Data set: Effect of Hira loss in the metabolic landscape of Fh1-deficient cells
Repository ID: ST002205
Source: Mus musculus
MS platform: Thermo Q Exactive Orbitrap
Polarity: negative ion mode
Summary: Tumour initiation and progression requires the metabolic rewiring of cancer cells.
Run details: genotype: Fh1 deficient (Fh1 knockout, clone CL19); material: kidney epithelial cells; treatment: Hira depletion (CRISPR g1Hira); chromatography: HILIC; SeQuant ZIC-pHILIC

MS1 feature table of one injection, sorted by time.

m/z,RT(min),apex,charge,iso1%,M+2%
275.022,12.06,2.2e5,-,-,-
268.740,12.06,2.2e5,-,-,-
135.045,12.06,2.0e5,-,-,-
88.004,12.06,1.1e5,-,-,-
274.141,12.06,7.9e4,-,-,-
610.801,12.08,8.5e5,-,-,-
133.052,12.08,3.6e5,-,-,-
105.019,12.08,1.7e5,-,-,-
270.738,12.08,8.4e4,-,-,-
534.806,12.10,1.2e5,-,-,-
127.040,12.10,9.3e4,-,-,-
117.056,12.10,9.2e4,-,-,-
75.009,12.12,4.5e5,-,-,-
115.040,12.12,2.8e5,-,-,-
123.057,12.12,1.5e5,-,-,-
601.990,12.14,1.3e5,-,-,-
137.941,12.14,1.0e5,-,-,-
608.837,12.14,8.9e4,-,-,-
241.012,12.18,4.2e5,-,-,-
102.056,12.18,2.7e5,-,-,-
84.009,12.20,9.2e5,-,-,-
135.971,12.20,1.4e5,-,-,-
96.959,12.20,1.2e5,-,-,-
171.078,12.20,8.5e4,-,-,-
182.997,12.20,8.1e4,-,-,-
166.975,12.20,8.0e4,-,-,-
129.092,12.22,9.4e5,-,-,-
125.900,12.22,2.3e5,-,-,-
189.052,12.24,5.7e5,1,8,-
338.989,12.24,4.9e5,-,-,-
364.945,12.24,2.8e5,-,-,-
150.980,12.24,1.6e5,-,-,-
323.029,12.24,1.1e5,-,-,-
266.959,12.25,3.5e5,-,-,-
309.006,12.25,1.5e5,-,-,-
171.848,12.25,1.1e5,-,-,-
126.056,12.25,8.4e4,-,-,-
535.038,12.27,3.1e5,-,-,-
268.917,12.27,1.5e5,-,-,-
219.164,12.27,9.8e4,-,-,-
